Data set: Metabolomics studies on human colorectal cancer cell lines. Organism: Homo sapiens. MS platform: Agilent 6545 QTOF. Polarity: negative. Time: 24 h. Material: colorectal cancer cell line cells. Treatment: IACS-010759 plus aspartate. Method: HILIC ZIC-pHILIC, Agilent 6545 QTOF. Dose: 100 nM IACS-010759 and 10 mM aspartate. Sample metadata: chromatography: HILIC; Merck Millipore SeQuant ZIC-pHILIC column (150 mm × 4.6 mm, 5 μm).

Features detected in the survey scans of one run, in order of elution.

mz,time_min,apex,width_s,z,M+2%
405.932,17.57,2.6e3,15,-,-
365.939,17.57,2.4e3,16,-,-
613.139,17.58,4.4e3,19,1,-
281.002,17.58,3.0e3,14,-,-
234.923,17.59,3.9e3,13,-,-
164.000,17.59,3.5e3,27,-,-
364.091,17.59,3.0e3,8,-,-
331.002,17.59,2.6e3,23,-,-
138.019,17.62,2.4e3,22,-,-
394.999,17.64,3.3e3,3,-,-
345.001,17.64,2.3e3,5,-,-
560.900,17.65,7.1e3,7,-,-
375.926,17.65,2.5e3,5,-,-
562.899,17.66,3.5e3,6,-,-
603.988,17.66,2.2e3,5,-,-
86.011,17.67,5.3e3,174,-,-
471.938,17.67,2.2e3,32,-,-
99.009,17.67,2.2e3,16,-,-
233.942,17.71,2.7e3,68,-,-
238.996,17.71,2.3e3,26,-,-
292.912,17.72,2.9e3,59,-,-
73.030,17.72,2.5e3,19,-,-
612.797,17.72,2.3e3,6,-,-
352.097,17.73,2.9e3,15,-,-
101.025,17.73,2.3e3,16,-,-
117.032,17.74,8.7e3,16,-,-
214.066,17.75,8.2e3,17,-,-
234.927,17.75,3.3e3,9,-,-
394.998,17.75,3.0e3,9,-,-
129.019,17.76,6.1e3,17,-,-
168.990,17.80,3.0e3,18,-,-
129.033,17.83,3.2e3,19,-,-
61.003,17.84,4.8e3,66,-,-
85.030,17.84,2.4e3,20,-,-
494.992,17.85,2.6e3,7,-,-
60.993,17.92,9.0e3,64,-,-
258.940,17.92,4.0e3,45,-,-
255.232,17.92,2.9e3,185,-,-
156.946,17.94,4.9e3,54,-,-
156.960,17.94,3.1e3,26,-,-
560.900,17.95,6.3e3,11,-,-
162.960,17.95,3.8e3,86,-,-
162.975,17.95,2.3e3,50,-,-
294.922,17.96,7.5e3,74,-,-
154.036,17.96,3.0e3,47,-,-
506.832,17.99,4.4e3,47,-,-
506.857,17.99,2.5e3,11,-,-
137.936,17.99,2.4e3,5,-,-
331.000,18.00,2.3e3,23,-,-
74.025,18.01,7.4e3,18,-,-
188.017,18.02,3.1e3,22,-,-
126.017,18.03,4.2e3,19,-,-
105.039,18.03,3.6e3,20,-,-
824.724,18.04,3.2e3,37,-,-
231.004,18.04,2.9e3,12,-,-
400.891,18.06,5.9e3,62,-,-
120.053,18.06,4.8e3,78,-,-
231.059,18.06,3.8e3,14,-,-
234.923,18.06,3.4e3,24,-,-
74.036,18.06,3.4e3,21,-,-
546.824,18.07,3.7e3,43,-,-
188.955,18.08,8.0e3,97,-,-
189.012,18.09,3.5e3,20,-,-
189.031,18.09,3.1e3,24,-,-
440.861,18.10,7.2e3,65,-,-
352.098,18.10,3.0e3,12,-,-
228.950,18.13,6.9e3,93,-,-
930.687,18.13,2.3e3,37,-,-
237.140,18.15,2.8e3,3,-,-
334.916,18.16,5.6e3,83,-,-
494.994,18.17,2.9e3,9,-,-
612.795,18.20,3.7e3,45,-,-
100.986,18.21,4.1e3,15,-,-
281.002,18.21,3.0e3,62,-,-
231.006,18.22,2.5e3,10,-,-
144.975,18.24,3.4e3,29,-,-
234.926,18.25,3.1e3,4,-,-
156.959,18.26,2.3e3,5,-,-
145.014,18.28,3.3e3,16,-,-
417.094,18.33,4.4e3,8,-,-
244.984,18.35,2.5e3,138,-,-
259.022,18.36,3.2e3,20,-,-
352.097,18.37,2.6e3,26,-,-
101.024,18.39,4.9e3,17,-,-
156.946,18.42,4.8e3,29,-,-
156.959,18.44,2.8e3,7,-,-
238.979,18.45,4.3e3,35,-,-
571.933,18.46,4.3e3,17,1,-
593.914,18.47,3.1e3,16,-,-
134.061,18.47,2.8e3,13,-,-
78.968,18.48,7.1e3,31,-,-
549.952,18.48,6.4e3,17,-,-
337.926,18.48,4.5e3,5,-,-
562.897,18.51,3.2e3,11,-,-
78.959,18.53,9.7e3,24,-,-
169.007,18.54,3.5e3,16,-,-
168.991,18.55,6.7e3,15,-,-
494.993,18.55,2.8e3,19,-,-
333.080,18.56,5.1e3,11,-,-
174.971,18.56,3.6e3,11,-,-
333.059,18.57,9.7e3,17,-,-
289.032,18.60,2.3e3,13,-,-
234.922,18.62,2.5e3,5,-,-
344.979,18.63,4.7e3,176,-,-
440.884,18.63,2.6e3,11,-,-
155.011,18.66,4.3e3,22,-,-
236.987,18.69,1.0e4,21,1,-
72.994,18.70,5.3e3,17,-,-
73.004,18.70,2.4e3,19,-,-
289.027,18.70,2.3e3,9,-,-
154.995,18.71,8.0e3,23,-,-
337.926,18.71,4.4e3,61,-,-
275.022,18.71,3.2e3,13,-,-
384.956,18.71,2.4e3,21,-,-
135.032,18.72,9.7e3,20,-,-
462.933,18.72,3.0e3,17,-,-
1054.016,18.73,9.3e3,18,1,-
237.006,18.73,5.4e3,19,-,-
163.024,18.73,4.0e3,14,-,-
159.011,18.73,2.8e3,8,-,-
314.964,18.74,2.6e3,18,-,-
87.021,18.75,3.6e3,20,-,-
217.992,18.75,2.7e3,22,-,-
87.009,18.77,6.7e3,18,-,-
235.991,18.77,3.6e3,18,-,-
544.993,18.78,2.3e3,8,-,-
136.985,18.80,3.0e3,18,-,-
90.027,18.81,4.1e3,23,-,-
242.980,18.82,2.2e3,37,-,-
402.995,18.87,2.9e3,18,-,-
609.011,18.88,2.3e3,18,-,-
562.898,18.90,3.0e3,14,-,-
587.029,18.91,3.3e3,18,-,-
281.001,18.91,3.1e3,15,-,-
189.042,18.92,2.8e3,5,-,-
120.053,18.93,4.1e3,22,-,-
394.998,18.95,3.1e3,49,-,-
440.864,18.96,3.4e3,19,-,-
241.964,18.97,2.4e3,90,-,-
193.035,18.99,3.2e3,24,-,-
350.870,18.99,2.5e3,20,-,-
326.034,18.99,2.3e3,3,-,-
189.045,19.00,2.9e3,4,-,-
310.922,19.00,2.6e3,9,-,-
444.996,19.02,2.4e3,16,-,-
138.941,19.07,2.7e3,21,-,-
78.968,19.08,6.1e3,113,-,-
78.977,19.08,3.6e3,17,-,-
294.922,19.09,5.0e3,20,-,-
238.996,19.09,3.0e3,14,-,-
189.049,19.10,3.9e3,17,-,-
494.993,19.10,3.3e3,15,-,-
138.938,19.10,2.9e3,10,-,-
131.007,19.11,2.4e3,98,-,-
78.970,19.14,6.3e3,9,-,-
103.004,19.14,3.0e3,30,-,-
257.930,19.14,2.7e3,28,-,-
331.001,19.15,2.4e3,30,-,-
336.898,19.19,4.3e3,61,-,-
77.981,19.19,3.8e3,158,-,-
194.939,19.19,2.9e3,74,-,-
430.972,19.20,2.9e3,76,-,-
416.111,19.23,2.3e3,21,-,-
425.080,19.23,2.3e3,22,-,-
326.031,19.26,3.6e3,20,-,-
440.131,19.26,3.0e3,18,1,-
238.978,19.27,5.3e3,60,-,-
100.934,19.27,3.6e3,70,-,-
92.996,19.27,2.4e3,79,-,-
310.901,19.28,7.7e3,57,-,-
292.911,19.28,6.8e3,53,-,-
281.002,19.28,3.2e3,89,-,-
139.015,19.30,2.5e3,114,-,-
380.998,19.30,2.3e3,23,-,-
435.105,19.31,2.3e3,14,-,-
259.022,19.32,7.0e3,17,-,-
214.914,19.32,3.7e3,59,-,-
111.000,19.32,3.0e3,27,-,-
259.041,19.33,3.9e3,14,-,-
326.031,19.33,3.2e3,43,-,-
313.930,19.34,6.4e3,47,-,-
418.099,19.36,2.3e3,14,-,-
416.841,19.36,2.3e3,55,-,-
444.996,19.37,2.7e3,13,-,-
233.924,19.39,8.9e3,60,-,-
120.053,19.39,4.8e3,14,-,-
313.952,19.39,3.5e3,47,-,-
238.997,19.39,3.2e3,14,-,-
370.868,19.39,2.7e3,45,-,-
418.076,19.40,4.0e3,43,-,-
257.931,19.42,2.5e3,9,-,-
155.962,19.43,6.4e3,61,-,-
259.920,19.43,2.3e3,28,-,-
258.940,19.44,5.9e3,141,-,-
352.097,19.44,4.9e3,77,-,-
234.942,19.44,3.5e3,15,-,-
350.870,19.44,3.4e3,45,-,-
293.891,19.44,3.3e3,46,-,-
391.907,19.44,3.0e3,47,-,-
373.098,19.45,2.6e3,18,-,-
233.943,19.46,5.0e3,55,-,-
132.044,19.46,3.0e3,19,-,-
331.001,19.46,2.6e3,9,-,-
353.078,19.46,2.5e3,62,-,-
116.928,19.46,2.4e3,48,-,-
130.993,19.49,4.7e3,104,-,-
78.978,19.49,3.6e3,18,-,-
345.000,19.49,2.9e3,92,-,-
234.924,19.50,6.3e3,26,-,-
175.036,19.50,3.0e3,16,-,-
156.946,19.51,8.7e3,67,-,-
494.993,19.51,3.2e3,22,-,-
326.035,19.51,2.9e3,16,-,-
138.020,19.51,2.6e3,28,-,-
132.030,19.52,5.0e3,16,-,-
310.876,19.52,4.3e3,52,-,-
194.906,19.52,3.2e3,51,-,-
257.924,19.52,2.7e3,4,-,-
196.903,19.52,2.6e3,54,-,-
244.906,19.53,4.4e3,41,-,-
188.035,19.53,3.1e3,61,-,-
144.045,19.53,3.1e3,78,-,-
238.996,19.53,3.0e3,10,-,-
544.994,19.53,2.3e3,5,-,-
190.014,19.54,8.5e3,57,1,-
190.031,19.54,4.5e3,57,-,-
562.900,19.54,2.7e3,9,-,-
101.024,19.55,2.4e3,24,-,-
173.973,19.57,8.9e3,68,-,-
417.095,19.57,8.3e3,40,-,-
146.025,19.57,5.4e3,57,-,-
233.020,19.57,3.7e3,44,-,-
125.024,19.58,5.1e3,20,-,-
325.184,19.58,2.3e3,68,-,-
61.998,19.59,6.2e3,39,-,-
137.936,19.59,3.7e3,57,-,-
221.030,19.60,3.4e3,24,-,-
117.019,19.60,3.2e3,24,-,-
215.034,19.60,2.4e3,11,-,-
201.055,19.60,2.3e3,14,-,-
394.998,19.61,3.2e3,5,-,-
239.158,19.61,2.6e3,13,-,-
170.996,19.61,2.4e3,52,-,-
234.004,19.62,7.4e3,69,1,-
234.023,19.62,5.0e3,54,-,-
201.037,19.62,4.5e3,21,-,-
359.141,19.62,4.0e3,16,-,-
189.031,19.62,3.8e3,47,-,-
331.001,19.62,2.4e3,39,-,-
544.992,19.62,2.2e3,6,-,-
205.052,19.63,5.1e3,23,-,-
115.920,19.63,5.1e3,166,-,-
85.029,19.63,2.8e3,21,-,-
444.993,19.63,2.3e3,4,-,-
87.021,19.64,6.2e3,23,-,-
99.021,19.64,3.1e3,20,-,-
147.029,19.64,2.5e3,25,-,-
283.030,19.64,2.3e3,19,-,-
125.038,19.66,3.0e3,22,-,-
242.051,19.66,2.6e3,23,-,-
117.033,19.66,2.3e3,26,-,-
611.144,19.67,3.8e3,18,-,-
221.012,19.68,6.2e3,21,-,-
239.022,19.68,6.0e3,21,1,-
99.009,19.68,5.1e3,20,-,-
359.119,19.69,9.6e3,14,1,-
141.019,19.69,3.2e3,20,-,-
205.069,19.69,2.3e3,22,-,-
418.076,19.72,4.6e3,30,-,-
146.040,19.73,3.3e3,56,-,-
137.986,19.73,2.2e3,41,-,-
237.142,19.76,4.4e3,103,-,-
444.995,19.76,2.3e3,12,-,-
239.158,19.77,2.4e3,30,-,-
562.898,19.79,2.6e3,3,-,-
494.992,19.79,2.3e3,7,-,-
234.941,19.80,2.8e3,7,-,-
594.962,19.81,2.6e3,72,-,-
257.926,19.81,2.5e3,4,-,-
366.843,19.82,3.2e3,17,-,-
204.913,19.84,7.6e3,45,-,-
242.961,19.84,4.4e3,149,-,-
231.004,19.84,3.2e3,97,-,-
242.980,19.84,2.3e3,84,-,-
326.851,19.85,3.9e3,39,-,-
233.020,19.85,3.0e3,22,-,-
302.928,19.86,2.6e3,139,-,-
204.930,19.87,3.9e3,41,-,-
120.053,19.88,5.6e3,34,-,-
337.926,19.89,4.0e3,22,-,-
234.925,19.89,3.8e3,6,-,-
326.873,19.91,2.4e3,31,-,-
138.955,19.95,3.4e3,17,-,-
154.077,19.96,5.7e3,162,-,-
494.993,19.97,2.8e3,12,-,-
482.961,20.01,6.2e3,18,-,-
382.818,20.01,3.1e3,34,-,-
464.762,20.03,2.8e3,31,-,-
394.998,20.03,2.6e3,39,-,-
257.925,20.04,2.3e3,13,-,-
238.979,20.05,3.2e3,16,-,-
444.995,20.05,2.3e3,16,-,-
342.825,20.06,4.8e3,53,-,-
174.957,20.07,6.5e3,9,-,-
234.922,20.07,3.3e3,15,-,-
276.873,20.07,2.4e3,15,-,-
342.846,20.07,2.4e3,18,-,-
234.023,20.07,2.4e3,16,-,-
144.975,20.10,3.4e3,37,-,-
223.170,20.11,2.6e3,66,-,-
562.900,20.13,2.7e3,4,-,-
100.986,20.14,2.9e3,23,-,-
345.000,20.19,2.4e3,33,-,-
352.099,20.21,2.5e3,18,-,-
339.009,20.24,3.7e3,17,-,-
71.014,20.26,5.2e3,19,-,-
276.872,20.26,3.3e3,78,-,-
338.988,20.28,7.1e3,20,-,-
71.024,20.29,3.2e3,20,-,-
222.885,20.30,2.7e3,43,-,-
138.941,20.31,8.5e3,143,-,-
231.005,20.33,3.2e3,85,-,-
276.853,20.35,6.4e3,103,-,-
237.140,20.35,2.7e3,14,-,-
337.926,20.41,3.1e3,14,-,-
360.797,20.41,2.7e3,76,-,-
258.942,20.44,3.5e3,5,-,-
374.773,20.52,5.7e3,59,-,-
294.825,20.52,2.4e3,51,-,-
258.940,20.53,3.3e3,12,-,-
358.821,20.57,3.7e3,80,-,-
292.847,20.57,3.3e3,49,-,-
154.915,20.58,8.8e3,64,-,-
236.878,20.58,7.1e3,63,-,-
220.887,20.59,9.9e3,114,-,-
237.143,20.59,3.0e3,5,-,-
430.739,20.60,2.6e3,52,-,-
292.827,20.63,5.3e3,70,-,-
120.053,20.63,4.6e3,5,-,-
337.926,20.63,3.3e3,44,-,-
560.901,20.64,4.5e3,14,-,-
496.711,20.65,4.7e3,55,-,-
85.029,20.65,2.6e3,22,-,-
414.766,20.66,5.0e3,70,-,-
87.009,20.66,2.4e3,21,-,-
474.729,20.66,2.3e3,56,-,-
414.788,20.66,2.2e3,7,-,-
358.798,20.72,6.6e3,85,-,-
72.970,20.74,6.9e3,74,-,-
191.036,20.75,5.3e3,20,-,-
242.980,20.75,2.3e3,27,-,-
238.859,20.76,3.5e3,67,-,-
562.899,20.76,2.2e3,25,-,-
72.980,20.77,3.6e3,62,-,-
336.817,20.77,2.9e3,61,-,-
134.916,20.79,2.4e3,21,-,-
111.009,20.82,4.0e3,20,-,-
220.905,20.85,5.5e3,114,-,-
494.994,20.85,2.7e3,16,-,-
96.960,20.87,8.5e3,22,-,-
78.977,20.90,2.8e3,24,-,-
512.684,20.90,2.3e3,50,-,-
603.986,20.92,2.4e3,15,-,-
160.965,20.93,1.1e4,72,-,-
98.956,20.93,2.2e3,13,-,-
422.087,21.02,3.4e3,18,1,-
116.973,21.04,6.6e3,86,-,-
111.000,21.06,2.4e3,34,-,-
480.737,21.09,3.4e3,91,-,-
120.053,21.10,5.6e3,40,-,-
138.955,21.15,4.0e3,112,-,-
398.791,21.17,3.8e3,104,-,-
331.001,21.18,2.4e3,20,-,-
352.097,21.21,3.1e3,28,1,-
199.954,21.22,2.3e3,57,-,-
164.999,21.23,2.6e3,11,-,-
560.900,21.26,4.1e3,20,-,-
1047.906,21.27,6.0e3,375,-,-
417.094,21.29,4.2e3,11,1,-
464.763,21.29,3.0e3,37,-,-
174.972,21.32,2.5e3,10,-,-
342.825,21.36,4.5e3,60,-,-
337.926,21.38,3.4e3,25,-,-
494.994,21.38,2.5e3,5,-,-
276.873,21.39,3.2e3,22,-,-
326.031,21.40,2.3e3,25,-,-
78.978,21.41,2.7e3,21,-,-
174.970,21.44,3.5e3,4,-,-
382.817,21.44,3.0e3,36,-,-
342.846,21.45,2.4e3,50,-,-
144.991,21.46,2.8e3,106,-,-
120.053,21.47,4.5e3,3,-,-
96.989,21.47,4.5e3,7,-,-
237.144,21.48,3.6e3,5,-,-
294.982,21.53,2.3e3,72,-,-
544.992,21.55,2.3e3,14,-,-
326.035,21.56,2.8e3,4,-,-
156.960,21.57,2.8e3,7,-,-
260.901,21.62,2.3e3,5,-,-
260.879,21.65,4.6e3,57,-,-
